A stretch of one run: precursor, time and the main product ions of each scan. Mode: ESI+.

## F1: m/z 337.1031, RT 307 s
strong (>30%): 337.102
medium (5-30%): 335.217 203.103 149.058 237.126 153.136 216.106 100.055 178.175 264.205 335.155

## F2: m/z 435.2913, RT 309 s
strong (>30%): 119.085 107.086 120.088 121.037 415.208 417.271
medium (5-30%): 281.138 91.052 135.079 131.051 109.030 278.145 108.089 117.077 154.092 226.149 262.106 136.080 317.179 397.307 129.053 166.130 270.129 321.154 412.755 111.041 296.136 304.304

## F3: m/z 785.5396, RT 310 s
strong (>30%): 268.263 371.326
medium (5-30%): 372.329 269.266
weak (<5%): 373.329 211.203 270.267

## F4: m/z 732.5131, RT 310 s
strong (>30%): 318.299
medium (5-30%): 319.301 316.319 282.277
weak (<5%): 317.323 300.290 732.509 270.281 301.294 320.309 437.192 268.261 243.155 252.271 283.281 438.191 93.072 266.252 126.105 209.134 315.269 461.153 485.236 699.499

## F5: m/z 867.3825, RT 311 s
strong (>30%): 453.165 454.169
medium (5-30%): 455.165 268.259 371.322
weak (<5%): 456.165 454.337 318.298 409.285 427.281 97.102 393.306 452.323 135.085 342.230 127.074 454.248 455.242 657.805 865.501 363.946 366.115 394.195 456.363 457.304 401.922 423.230 223.811

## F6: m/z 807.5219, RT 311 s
strong (>30%): 393.309
medium (5-30%): 394.311 335.301 268.262 437.194
weak (<5%): 371.333 389.229 126.051 336.305 395.243 417.243 805.478 391.228 395.313 415.207 618.672 438.206 803.481 109.068 439.203 465.930 197.119 205.097 467.954 107.087 123.083 128.064 135.078

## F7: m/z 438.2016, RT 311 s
strong (>30%): 438.196
medium (5-30%): 119.084 436.276 435.330 435.280 418.216 368.668
weak (<5%): 125.002 227.160 390.898 190.092 109.061 197.127 202.150 218.122 221.151 268.153 169.983 177.094 322.263 405.393 160.120 173.129 179.140 228.063 237.990 310.153 336.183

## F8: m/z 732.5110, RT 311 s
strong (>30%): 318.299 316.319 177.055
medium (5-30%): 319.302 437.192 317.325 415.212 178.057 135.078 282.273 300.291 438.211 120.099 373.190 149.060 165.092 325.203 136.083 171.082 275.122 440.220 538.669 730.405 522.244 244.176 268.251 171.110 254.279

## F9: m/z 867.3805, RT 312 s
strong (>30%): 453.167
medium (5-30%): 454.166 454.344 455.348 437.191 451.212 455.164 268.272 420.286 453.253 319.311 95.062 289.174 371.328 395.301 730.351 162.099 237.154 249.119 412.198 523.317 541.335 695.217 865.790 147.117 192.110 309.234 433.029

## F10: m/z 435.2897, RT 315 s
strong (>30%): 121.039 417.271 433.237 418.275 416.207
medium (5-30%): 127.109 279.217 119.086 123.041 365.191 139.112 177.133 419.280 120.089 245.140 247.086 291.155 308.263 332.112 181.125 284.212 179.118 180.072 137.084 191.182 281.140 338.183 123.115

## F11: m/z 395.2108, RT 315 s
strong (>30%): 177.090
medium (5-30%): 201.111 105.033 273.166 377.194 123.043 178.094 365.202
weak (<5%): 111.116 106.036 161.110 267.167 195.103 211.100 227.130 165.086 283.197 294.158 360.257 115.050 129.058 361.299 139.105 301.263 340.128 353.209 360.212 377.251

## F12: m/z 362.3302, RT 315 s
strong (>30%): 362.325 344.317
medium (5-30%): 163.074 326.303 345.314 346.319 309.276 308.295 105.034 109.103 164.077 104.967 261.260 118.088 206.161 121.108 148.088 95.079 207.178 280.144 135.117 191.180 200.133 99.081 161.090 257.153 319.275 332.159

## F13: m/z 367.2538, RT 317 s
strong (>30%): 365.134
medium (5-30%): 348.251 157.023 275.205 125.022 131.085 151.116 173.100 210.113 253.924 159.115 167.103 257.182 364.769 115.074 239.169 120.086 193.117 209.138 235.964 247.205 249.182 289.181 365.234
weak (<5%): 365.429 276.193

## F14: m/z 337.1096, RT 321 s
strong (>30%): 335.219
medium (5-30%): 257.117 149.128 164.115 195.114 105.068 335.174 183.027 233.147 264.167 202.099 247.137 299.207 313.201 259.169

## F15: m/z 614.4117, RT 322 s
strong (>30%): 300.289 282.279
medium (5-30%): 301.289 283.280 252.267 264.266 121.101
weak (<5%): 337.102 125.098 253.265 211.207 182.970 265.256 209.150 130.092 149.099 149.055 128.058 189.162 442.241 449.188 579.323 147.117 247.255 454.237 104.052 143.122 261.041

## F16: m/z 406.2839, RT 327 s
strong (>30%): 191.106 237.147 238.153
medium (5-30%): 245.139 135.079 192.108 107.049 201.150 227.126 103.072 174.098 173.092 172.105 371.244 193.103 369.208 323.158 348.287 372.246 118.068 125.096 123.045 141.165 381.226 161.095 123.125 171.103 301.077

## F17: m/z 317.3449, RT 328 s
strong (>30%): 149.059
medium (5-30%): 150.060 105.033 263.237 245.224 264.243 281.242 149.135 301.215 121.101 111.116 298.162 159.973 139.145 165.125 98.104 137.096 195.178 253.257 93.070 139.112 301.052 141.127 152.115 125.094 179.145 182.124 227.185

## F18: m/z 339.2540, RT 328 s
strong (>30%): 337.103
medium (5-30%): 339.250 337.232 141.957 337.189
weak (<5%): 148.069 196.034 108.053 223.101 265.126 295.211 175.110 281.167 145.993 173.090 229.106 235.143 153.090 159.967 181.122 186.217 201.119 251.116 258.091 307.175

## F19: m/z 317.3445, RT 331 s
strong (>30%): 149.058
medium (5-30%): 105.032 150.063 123.117 279.224 108.088 159.962 191.006 141.049 165.166 245.206 269.189 257.112 299.053 180.890 244.170 279.034 135.120 282.208 106.037 119.084 133.066 175.110 223.062 274.165 315.219

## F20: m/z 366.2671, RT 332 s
strong (>30%): 348.250 305.107 96.044 114.055 341.140 331.229 341.177 112.074 117.090 125.058 158.083 235.024 249.182 279.180 342.124 122.101 145.068 219.139 253.187 267.154 311.129 348.216 203.184 349.252

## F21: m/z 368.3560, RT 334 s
strong (>30%): 366.264 366.140
medium (5-30%): 240.234 247.134 233.069 319.705 341.127 348.251 241.188 327.153 149.096 152.110 179.108 134.059 135.039 141.162 158.076 267.159 297.215 353.306 247.252 257.182 304.259 308.148 308.291 321.246 265.137 310.218

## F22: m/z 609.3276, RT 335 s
strong (>30%): 609.323
medium (5-30%): 337.101 607.344 293.216 439.253 171.116 365.218 589.333 142.109 306.051 109.063 157.103 227.129 231.055 465.253 509.313 135.080 311.127 433.141 121.099 227.175 275.159 283.159 371.242 594.305 606.161 125.045 251.097

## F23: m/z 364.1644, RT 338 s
strong (>30%): 327.255 109.101 271.232 109.061 201.136 234.229 291.203 175.144 253.212 302.178 105.068 119.086 143.001 149.019 265.001 326.237 359.239 136.921 212.106 267.171 319.190

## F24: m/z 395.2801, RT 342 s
strong (>30%): 395.276
medium (5-30%): 232.056 93.068 187.143 225.184 357.271 360.284 216.961 219.077 233.157 361.284 375.292 265.224 277.194 342.258 149.130 150.028 219.168 377.261 377.315 183.105 189.123 195.118 241.982 373.109 392.247 393.223 393.292

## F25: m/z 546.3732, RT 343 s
strong (>30%): 546.365 227.195 509.358 347.208 543.348
medium (5-30%): 534.662 288.167 269.052 277.181 389.743 544.335 130.070 207.115 485.280 331.117 358.237 392.152 105.028 185.134 303.053 361.730 413.216 474.258 209.143 371.207 460.270 101.058 233.123

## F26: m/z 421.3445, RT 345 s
strong (>30%): 421.340
medium (5-30%): 209.110 363.333 173.096 415.162 318.279 127.112 240.228 277.210 297.301 209.149 191.112 231.944 297.160 317.190 326.179 118.023 411.331 419.268 325.228 383.255 397.151 418.824 237.129 261.086 306.332 121.103 135.080

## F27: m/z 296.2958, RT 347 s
strong (>30%): 296.293 257.248
medium (5-30%): 275.257 239.235
weak (<5%): 240.240 107.087 109.101 111.119 91.054 97.104 249.191 259.204 127.109 165.161 258.247 263.149 125.089 139.143 189.118 197.118 239.111 248.009 254.868 272.087 117.089 123.113 231.051 251.172

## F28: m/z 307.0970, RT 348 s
strong (>30%): 291.195 307.093 163.073
medium (5-30%): 165.090 245.189 263.200 135.081 292.199 179.106 153.088 107.085 191.106 305.155 305.299 177.126 139.111 288.924 187.092 264.195 156.083 243.177 265.176 124.048 289.184 166.095 304.296 158.069 161.110

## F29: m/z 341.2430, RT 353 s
strong (>30%): 341.241 163.075 296.290 138.089
medium (5-30%): 305.248 105.035 279.114 339.193 150.137 331.294 152.071 305.272 132.098 144.085 212.092 304.248 227.151 106.049 197.130 307.981 260.252 303.133 339.116 121.100

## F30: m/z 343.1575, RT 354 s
strong (>30%): 163.074 105.033 341.350
medium (5-30%): 138.087 164.078 341.241 282.245 296.288 279.190 109.101 174.067 125.127 152.069 327.192
weak (<5%): 240.236 119.084 123.045 142.999 191.135 106.038 110.068 171.104 214.980 298.289 155.107 297.302

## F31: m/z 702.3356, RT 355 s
strong (>30%): 365.135 163.074
medium (5-30%): 343.153 105.033 344.158 164.079
weak (<5%): 106.035 661.259 360.177 357.145 345.157 358.143 366.143 198.142 539.283 396.226 245.134 361.179 365.192 235.113 547.339 451.310 661.201

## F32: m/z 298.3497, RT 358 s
strong (>30%): 257.247
medium (5-30%): 258.251 97.098 276.258 139.077 178.077 107.085 153.126 177.088 240.117 263.244 169.186 281.130 103.077 135.116 145.125 161.098 209.025 225.148 233.238 239.242 240.240 111.118 155.083 163.143 261.218 273.098 138.978

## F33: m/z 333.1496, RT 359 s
strong (>30%): 333.145 149.058
medium (5-30%): 105.033 150.063 291.190 253.055 199.130 125.091 155.056 212.239 230.161 231.859 233.156 152.117 253.211 288.225 331.222

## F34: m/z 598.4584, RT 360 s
strong (>30%): 157.121 215.161 581.424
medium (5-30%): 582.424 291.212 158.122 227.200 596.243 189.115 177.107 196.104 354.219 405.153 213.109 333.144 355.953 175.128 273.170 258.142 269.134 311.157 326.068 337.109 470.189 575.830 216.166 277.181 176.098

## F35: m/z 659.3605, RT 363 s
strong (>30%): 365.134
medium (5-30%): 366.137 317.207 105.033 309.280 335.209 371.114 183.116 318.239 177.112 245.112 319.207
weak (<5%): 355.200 430.199 469.344 472.377 647.428 167.095 453.289 165.125 179.081 249.138 341.210 642.425 100.075 147.105 181.015 183.011

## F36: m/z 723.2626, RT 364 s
strong (>30%): 381.109
medium (5-30%): 382.114 383.112 721.471
weak (<5%): 365.131 384.106 595.323 604.219 385.232 705.416 379.246 381.185 551.769 201.094 303.184 410.102 679.437 127.002 323.127 385.089 541.409 95.048 165.092 187.149 195.979 215.020 225.071 325.235

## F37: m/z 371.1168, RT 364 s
strong (>30%): 105.033 371.112 163.075
medium (5-30%): 283.259 310.308 368.140 368.355 164.078 275.255 106.036 311.056 369.115 369.148 243.205 335.021 149.133 316.082 102.086 341.030 76.932 119.081 155.103 350.159 351.656 361.061 369.312 351.239 120.099

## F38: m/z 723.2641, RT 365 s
strong (>30%): 381.108
medium (5-30%): 382.112 383.108 365.134
weak (<5%): 289.181 384.110 604.196 111.878 721.458 685.441 394.143 545.264 583.315 566.621 709.467 246.075 262.199 309.283 486.327 527.661 617.896 116.061 234.150 283.264 367.146 136.074 184.076 208.032

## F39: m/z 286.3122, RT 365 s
strong (>30%): 284.330
medium (5-30%): 286.310
weak (<5%): 95.087 283.325 103.071 229.212 115.078 125.131 139.112 193.183 201.187 230.221 109.099 269.207

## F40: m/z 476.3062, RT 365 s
strong (>30%): 191.106
medium (5-30%): 309.206 135.079 107.048 192.109 173.096 253.142 310.208 145.063 323.161 305.150 460.283
weak (<5%): 130.081 196.101 163.080 165.127 266.125 209.115 215.146 239.144 137.063 474.318 114.108 117.068 214.118 215.181 277.148 354.338

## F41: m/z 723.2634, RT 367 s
strong (>30%): 381.109
medium (5-30%): 382.112 383.108 365.137
weak (<5%): 384.104 163.073 379.149 548.328 381.231 721.453 246.137 110.077 227.126 717.524 151.100 170.986 705.422 521.250 661.354 273.147 390.682 484.702 115.076 223.018 604.224 129.078 133.087 255.085

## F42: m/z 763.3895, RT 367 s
strong (>30%): 421.230
medium (5-30%): 422.233 365.132 423.239 221.051
weak (<5%): 321.143 419.074 179.002 227.128 325.271 606.514 104.942 417.073 148.054 421.303 146.981 372.104 589.691 133.085 140.052 174.101 307.200 308.267 376.975 761.393 114.063 143.068 163.078

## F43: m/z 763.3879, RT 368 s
strong (>30%): 421.231
medium (5-30%): 422.234 365.134 321.145
weak (<5%): 423.237 146.981 284.331 221.054 105.034 435.085 437.079 367.143 399.252 366.136 438.083 424.239 436.087 179.102 340.410 175.119 421.154 419.074 425.060 422.297 322.136 423.112

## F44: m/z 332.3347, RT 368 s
strong (>30%): 332.331
medium (5-30%): 240.265 149.056 150.062 105.034
weak (<5%): 130.056 147.052 316.206 210.067 299.251 151.113 241.261 311.059 312.327

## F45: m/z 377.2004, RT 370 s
strong (>30%): 297.238
medium (5-30%): 298.243 339.270 187.116 185.074 341.272 250.091 299.199 317.207 339.197 126.054 163.077 295.148 205.157 275.261 334.148 357.265 217.160 238.088 247.121
weak (<5%): 375.214 337.206

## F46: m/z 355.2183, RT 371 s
strong (>30%): 107.069
medium (5-30%): 254.247 227.119 321.244 276.261 187.028 327.299 312.104 108.937 294.213 222.196 111.116 173.127 319.190 193.126 352.294 128.068 146.080 253.248 89.061 137.089 313.191 108.071 124.989 161.138 250.222 255.255 275.205

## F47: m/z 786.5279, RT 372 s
strong (>30%): 786.518 227.199 769.490
medium (5-30%): 770.503 782.993 784.495 267.237 239.120 775.497 702.753 203.112 366.256 673.455 752.454 783.037 783.811 349.189 93.072 111.038 114.091 275.047 333.150 761.973 109.097 413.256 438.249 525.311 529.333

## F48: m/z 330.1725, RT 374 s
strong (>30%): 149.022 149.059
medium (5-30%): 91.052 205.085 105.033 121.026 150.028 212.158 167.036 144.092 126.977 99.091 195.122 286.280 219.171 237.218 313.145 121.105 150.064 169.116 209.154 254.105 313.208 219.127 225.120 268.130 273.173
weak (<5%): 239.071

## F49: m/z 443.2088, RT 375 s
strong (>30%): 443.203
medium (5-30%): 363.312 195.122 142.938 338.257 341.263
weak (<5%): 285.168 363.247 271.173 276.119 441.200 409.295 428.325 121.103 155.069 163.039 193.064 215.175 315.168 372.196 391.228 124.989 153.126 159.138 166.089 193.084 199.103 159.118

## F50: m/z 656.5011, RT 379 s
strong (>30%): 656.493 157.121 215.162
medium (5-30%): 639.470 273.206 619.380 227.204 274.208 216.162 153.093 389.295 552.329 653.406 654.420 303.683 547.425 642.468 115.084 286.176 351.250 136.924 158.125 491.744 159.135 195.114 329.213 131.074 133.089

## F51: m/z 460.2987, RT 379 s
strong (>30%): 363.309
medium (5-30%): 364.313 195.121 177.114 380.331 458.281
weak (<5%): 210.136 213.217 381.339 441.355 115.052 127.031 301.169 325.275 433.260 118.085 152.095 170.191 182.105 308.155 317.147 355.147 105.068 231.148 270.077 301.269 420.135 131.106

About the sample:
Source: Homo sapiens
MS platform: maXis
Material: skin swab
Dataset: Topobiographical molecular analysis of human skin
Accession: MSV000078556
